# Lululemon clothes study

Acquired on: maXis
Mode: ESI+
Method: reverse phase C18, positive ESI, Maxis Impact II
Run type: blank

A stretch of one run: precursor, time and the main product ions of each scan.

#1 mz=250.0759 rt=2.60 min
m/e	int
250.0776	999
193.0616	246
237.0266	239
107.0492	221
223.0622	164
185.0391	158
184.0547	153
97.0312	143
144.9843	114
177.0353	112

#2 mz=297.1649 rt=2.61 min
m/e	int
297.1663	999
195.0990	428
157.0770	333
137.0160	272
216.1440	258
98.0302	245
239.0389	238
151.1292	217
281.0845	217
134.0536	211

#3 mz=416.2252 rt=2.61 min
m/e	int
202.1060	999
416.2204	930
216.1235	579
215.1088	336
98.0578	320
132.1049	320
194.0850	313
326.1686	305
397.1899	252
137.0580	244

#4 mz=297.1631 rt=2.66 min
m/e	int
297.1673	999
279.1323	235
267.0904	216
295.1461	216
281.1327	198
107.0465	194
211.0709	175
133.0636	153
177.0994	153
263.1313	153

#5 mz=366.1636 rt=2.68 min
m/e	int
234.1237	999
164.0645	675
119.0304	602
116.9882	543
166.0858	543
234.1719	543
280.0948	543
263.0801	529
364.1409	529
132.0434	514

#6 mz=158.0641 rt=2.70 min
m/e	int
95.0853	999
113.0960	847
123.0782	567
141.0892	471
147.0636	368
83.0850	304
99.0444	296
140.9485	272
95.1086	264
155.0073	232

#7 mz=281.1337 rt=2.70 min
m/e	int
265.1421	999
111.0766	656
158.1496	566
221.0761	522
97.0685	507
189.0686	507
160.9721	492
95.0872	477
176.1505	477
191.0701	477

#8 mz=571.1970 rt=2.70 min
m/e	int
181.0500	999
267.1571	402
311.1494	268
309.1259	245
319.1122	218
167.0707	203
181.0849	199
268.1612	199
337.1285	188
325.1613	184

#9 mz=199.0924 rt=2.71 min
m/e	int
199.0937	999
143.0723	121
164.0513	107
75.0430	96
122.0693	96
180.9802	96
187.0502	96
95.0891	90
123.0880	90
140.0419	90

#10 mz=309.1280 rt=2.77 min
m/e	int
309.1300	999
180.0516	104
221.1526	90
181.0450	87
237.0209	87
287.0996	87
307.1524	87
299.0544	85
134.9953	78
225.1150	78

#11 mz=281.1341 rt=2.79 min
m/e	int
281.1359	999
265.1460	78
247.1325	72
279.1170	68
165.0632	64
153.0956	52
251.1236	52
127.0411	51
229.1372	45
267.0875	45

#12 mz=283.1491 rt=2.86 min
m/e	int
283.1510	999
123.0418	420
265.1481	321
225.1078	311
207.0995	223
270.0537	198
260.0938	193
93.0721	188
190.0994	188
213.1097	183

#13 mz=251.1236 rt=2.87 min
m/e	int
251.1235	999
233.1576	211
167.0647	152
101.0622	137
149.1015	125
224.0706	125
95.0871	113
111.0786	113
177.1243	109
133.0979	105

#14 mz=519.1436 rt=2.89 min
m/e	int
519.1485	999
267.1572	125
307.0815	112
277.1444	109
409.0692	107
260.0168	104
277.1069	104
352.0550	104
249.1163	96
262.0245	96

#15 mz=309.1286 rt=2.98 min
m/e	int
309.1303	999
107.0854	130
137.0576	130
141.0888	125
167.1098	113
277.1195	104
189.0882	98
190.0612	98
203.1045	89
190.0996	86

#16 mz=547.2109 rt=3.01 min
m/e	int
285.1293	999
547.2128	268
286.1340	200
267.1553	174
319.1052	125
305.1352	94
227.0589	79
143.1059	67
291.1163	62
253.1373	55

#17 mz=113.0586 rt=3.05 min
m/e	int
113.0588	999
112.0336	122
113.0243	101
113.0053	76

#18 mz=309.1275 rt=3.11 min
m/e	int
309.1310	999
307.1524	899
293.2093	131
307.1036	122
289.1442	105
291.1645	105
215.1088	94
159.0800	77
169.0889	77
147.0606	75

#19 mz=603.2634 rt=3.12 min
m/e	int
415.1624	999
263.0783	356
227.0573	223
245.0692	188
416.1674	131
209.0490	96
433.1716	89
417.1730	68
307.1493	58
305.1383	43

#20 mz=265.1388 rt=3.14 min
m/e	int
265.1407	999
209.1173	105
249.1467	60
205.0870	52
231.1371	37
165.0895	27
167.1036	27
233.0322	25
125.0573	25
185.1154	23

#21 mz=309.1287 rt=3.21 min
m/e	int
309.1297	999
113.0582	166
151.0680	92
196.0961	86
95.0483	84
137.0773	84
143.0724	82
109.1020	78
263.0829	78
297.0891	78

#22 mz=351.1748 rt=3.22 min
m/e	int
351.1767	999
267.0905	165
349.1625	118
293.1670	102
307.0766	102
154.1258	100
334.2202	100
292.2213	98
191.0816	88
233.1547	84

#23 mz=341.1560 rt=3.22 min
m/e	int
169.0482	999
341.1591	741
181.0465	595
170.0555	405
339.1780	386
165.0861	233
200.0874	233
223.1743	227
249.1660	227
171.0653	215

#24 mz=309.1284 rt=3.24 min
m/e	int
309.1320	999
307.1422	152
224.0436	99
211.1601	87
235.0283	87
163.0376	85
299.0726	83
135.1087	78
198.0556	78
107.0502	76

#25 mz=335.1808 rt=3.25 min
m/e	int
335.1825	999
235.0894	170
267.0771	155
194.0931	151
250.1128	151
170.9948	135
325.1476	135
254.0938	132
319.2887	120
317.6645	116

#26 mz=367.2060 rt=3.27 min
m/e	int
367.2091	999
365.1954	173
195.1074	128
195.0629	118
127.0769	106
349.2005	87
350.2020	87
141.0548	77
239.1282	73
273.1191	73

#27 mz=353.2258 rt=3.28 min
m/e	int
353.2290	999
351.1733	311
351.2144	277
243.1515	210
335.2186	201
160.9897	172
208.1129	172
134.1015	167
186.0683	158
211.0970	158

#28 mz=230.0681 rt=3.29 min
m/e	int
230.0692	999
105.0335	686
215.0216	385
212.0936	208
149.0593	191
163.0276	177
145.0185	175
150.0604	175
197.0131	134
160.9895	131

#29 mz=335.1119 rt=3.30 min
m/e	int
230.0689	999
285.0633	233
105.0324	181
160.9910	168
106.0368	159
207.0519	155
267.0538	153
225.0685	118
138.0669	102
298.1677	92

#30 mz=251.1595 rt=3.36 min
m/e	int
251.1619	999
203.0590	68
135.1228	66
119.0832	64
216.9324	64
95.0872	62
107.0854	60
125.0556	60
99.0444	59
216.0065	59

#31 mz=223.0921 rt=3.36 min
m/e	int
139.0399	999
95.0484	825
109.0666	760
123.0770	760
137.0604	760
159.1128	717
202.0387	695
207.1201	695
99.0441	651
147.0781	651

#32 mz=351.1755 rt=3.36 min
m/e	int
351.1791	999
349.1604	195
109.0999	183
264.1468	180
209.0765	158
215.0534	158
293.1810	152
333.2009	143
138.0998	134
113.0138	128

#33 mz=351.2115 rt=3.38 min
m/e	int
351.2151	999
349.1641	85
349.2075	83
334.2083	54
246.0796	45
333.2051	42
183.0655	38
179.1234	36
337.1762	35
296.1737	33

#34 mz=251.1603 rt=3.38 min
m/e	int
251.1612	999
220.1031	309
207.1032	276
193.0795	250
165.1298	243
115.0384	237
97.0646	230
137.1025	217
146.1162	217
113.0626	210

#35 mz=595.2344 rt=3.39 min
m/e	int
313.0981	999
151.0399	500
267.1567	500
186.0740	490
351.1708	445
184.0701	409
439.6607	372
585.2079	372
415.8766	363
137.1304	336

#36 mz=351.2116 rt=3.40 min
m/e	int
351.2135	999
349.1993	157
235.0922	150
333.2006	76
293.1686	70
184.0773	66
175.0659	60
211.0596	55
213.1653	54
242.0816	54

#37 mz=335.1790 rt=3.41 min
m/e	int
333.1244	999
165.0197	934
290.1826	782
313.1136	760
233.1489	738
109.0979	716
243.1673	716
237.0913	695
281.0987	695
167.0752	673

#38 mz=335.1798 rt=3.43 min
m/e	int
335.1828	999
333.1637	402
333.0609	204
226.0997	189
299.1457	189
237.0268	175
235.1052	165
232.1132	160
125.0624	155
212.0880	155

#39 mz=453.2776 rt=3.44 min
m/e	int
453.2784	999
451.2613	664
295.1492	270
435.2721	232
133.0476	211
358.2554	205
264.0273	200
281.0988	200
295.0459	189
299.1320	189

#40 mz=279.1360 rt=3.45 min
m/e	int
225.0940	999
262.1436	745
272.1723	633
264.1663	605
229.1251	563
243.1020	563
269.1450	549
196.0656	507
192.1286	479
181.0822	464

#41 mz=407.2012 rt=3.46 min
m/e	int
407.2072	999
390.1939	256
405.1871	202
233.1184	192
293.0663	192
371.2210	182
147.0492	172
172.0749	167
206.1183	167
245.1088	167

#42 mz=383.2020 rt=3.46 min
m/e	int
383.2064	999
267.1180	603
221.1442	468
381.1900	468
381.2245	459
347.1943	405
197.0953	351
356.2037	324
76.0400	315
231.0917	315

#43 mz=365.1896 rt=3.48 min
m/e	int
365.1921	999
363.1802	237
347.1463	172
348.1858	166
307.1538	133
249.1355	127
151.0362	119
147.0563	116
267.1490	110
125.0934	104

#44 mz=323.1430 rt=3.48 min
m/e	int
323.1470	999
306.2050	146
207.1344	120
307.1583	118
321.1666	113
137.0953	108
221.0801	108
159.0976	102
288.8810	102
151.0778	97

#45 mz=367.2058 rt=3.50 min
m/e	int
367.2096	999
365.1923	912
349.2011	202
251.1237	143
101.0643	121
365.1625	121
111.0409	118
249.1474	115
108.0914	112
183.1058	112

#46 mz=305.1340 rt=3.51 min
m/e	int
305.1355	999
113.0609	336
298.1578	209
188.0541	186
149.1017	182
215.1090	173
245.0621	164
247.1039	154
267.1492	154
151.0378	145

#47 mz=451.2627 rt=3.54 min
m/e	int
449.2506	999
249.1464	918
449.2184	826
251.1289	571
379.2056	469
237.1052	438
449.1758	428
333.1659	418
319.1687	397
205.0392	377

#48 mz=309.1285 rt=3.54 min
m/e	int
309.1316	999
99.0433	87
159.1178	55
223.1834	55
273.1885	55
273.0403	53
117.0914	51
165.0887	51
155.1065	49
127.1133	48

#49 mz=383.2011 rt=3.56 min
m/e	int
381.1936	999
381.2306	880
347.1920	500
248.1400	464
120.0863	440
290.2100	416
111.0787	404
265.0927	404
240.1302	392
261.1003	392

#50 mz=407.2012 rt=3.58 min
m/e	int
407.2021	999
405.1866	449
227.1097	306
137.0972	250
243.1049	240
233.1517	235
189.0931	209
319.1538	209
405.2295	209
239.1497	204

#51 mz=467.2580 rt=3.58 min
m/e	int
467.2639	999
465.2454	735
449.2495	405
211.1346	251
239.0882	242
239.1251	202
281.1518	198
305.1372	198
161.0730	189
86.0923	180

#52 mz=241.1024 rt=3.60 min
m/e	int
241.1028	999
220.0797	180
97.0961	176
220.1210	159
180.0896	141
221.0794	137
136.0855	133
97.0686	129
222.1555	129
110.0716	124

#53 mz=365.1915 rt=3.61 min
m/e	int
365.1967	999
249.1499	305
363.1796	225
231.1374	148
195.0910	144
349.2043	136
121.1012	132
183.0656	132
191.9992	128
107.0258	124

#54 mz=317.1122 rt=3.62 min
m/e	int
317.1158	999
107.0491	502
291.0392	314
194.0437	254
133.0476	217
231.0219	217
260.0966	156
249.0269	151
142.9988	140
185.0396	140

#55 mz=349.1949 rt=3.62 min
m/e	int
349.1982	999
333.2069	131
313.1582	110
347.1797	79
157.0997	71
217.0588	67
267.1592	65
262.1055	62
175.1029	57
99.0544	55

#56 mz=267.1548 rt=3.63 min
m/e	int
267.1561	999
249.1512	155
184.0260	144
105.0795	140
150.0908	119
184.1098	119
238.0642	119
91.0568	111
206.0899	108
160.9899	104

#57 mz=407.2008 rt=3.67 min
m/e	int
407.2044	999
251.1268	269
405.1859	122
167.0680	73
293.1365	73
349.2009	71
389.1958	71
239.0635	59
365.0717	59
373.2407	57

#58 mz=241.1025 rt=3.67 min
m/e	int
241.1052	999
139.1149	266
163.1483	240
109.0541	234
193.1234	227
107.0812	221
123.0791	221
202.0782	221
141.0477	214
179.1017	214

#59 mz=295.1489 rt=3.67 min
m/e	int
295.1521	999
133.0611	137
201.1846	137
155.1113	134
149.0821	130
197.0845	130
249.1121	124
247.0718	120
277.1722	120
182.0911	113

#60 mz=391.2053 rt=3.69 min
m/e	int
391.2091	999
389.2467	441
389.1887	312
217.1234	205
197.1352	192
248.0894	183
245.1416	174
219.0497	170
389.6659	170
160.0614	165
